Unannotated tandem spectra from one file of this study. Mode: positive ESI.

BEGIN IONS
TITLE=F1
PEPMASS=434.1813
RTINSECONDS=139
69.0342 100
224.1687 90
105.0701 60
147.0649 38
62.0607 35
403.1786 33
378.9714 27
280.8643 27
229.0544 27
280.0256 26
74.8903 26
END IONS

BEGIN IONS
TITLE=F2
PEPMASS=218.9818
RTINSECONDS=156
160.9012 100
164.1070 30
114.0915 29
106.0805 22
52.9528 22
END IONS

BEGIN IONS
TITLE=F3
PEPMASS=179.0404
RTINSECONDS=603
56.9655 100
97.9917 79
115.0117 69
119.0493 30
148.0726 28
138.0274 24
97.0013 24
58.0658 15
116.0022 14
133.0221 13
139.0179 10
84.0426 8
156.0380 7
91.0548 5
116.0124 3
65.0116 3
END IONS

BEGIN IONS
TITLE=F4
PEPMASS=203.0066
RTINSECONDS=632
179.9906 100
203.0065 34
198.0012 27
180.0274 18
156.9747 18
174.9853 12
137.9981 11
102.0917 11
78.9244 11
156.0089 10
161.9800 8
138.9937 5
119.9505 5
138.0168 4
162.0167 4
180.9913 4
64.0164 4
62.0608 4
157.0037 3
161.0142 3
80.9214 3
162.0096 2
162.1104 2
66.9021 2
149.8963 2
END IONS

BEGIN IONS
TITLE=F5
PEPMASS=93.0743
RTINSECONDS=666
71.0298 100
93.0742 36
80.0351 18
62.9191 9
62.0247 9
70.9485 8
61.0142 7
85.9350 7
END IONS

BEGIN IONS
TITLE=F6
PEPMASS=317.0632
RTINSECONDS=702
300.0858 100
298.1059 83
299.0896 67
299.1039 49
203.0340 38
247.0582 37
189.0540 30
246.0633 28
253.0849 25
188.0578 24
245.0792 23
254.0807 20
227.0686 18
228.1008 17
246.0758 16
271.0949 16
210.0905 16
211.0745 15
187.0563 14
209.0947 14
272.0920 14
227.1049 13
228.0644 8
189.0184 7
201.0537 7
185.0231 7
145.0644 6
226.0498 6
221.0442 6
280.0960 6
207.0637 6
268.0954 5
212.0695 5
206.0680 5
200.0580 5
207.0277 4
END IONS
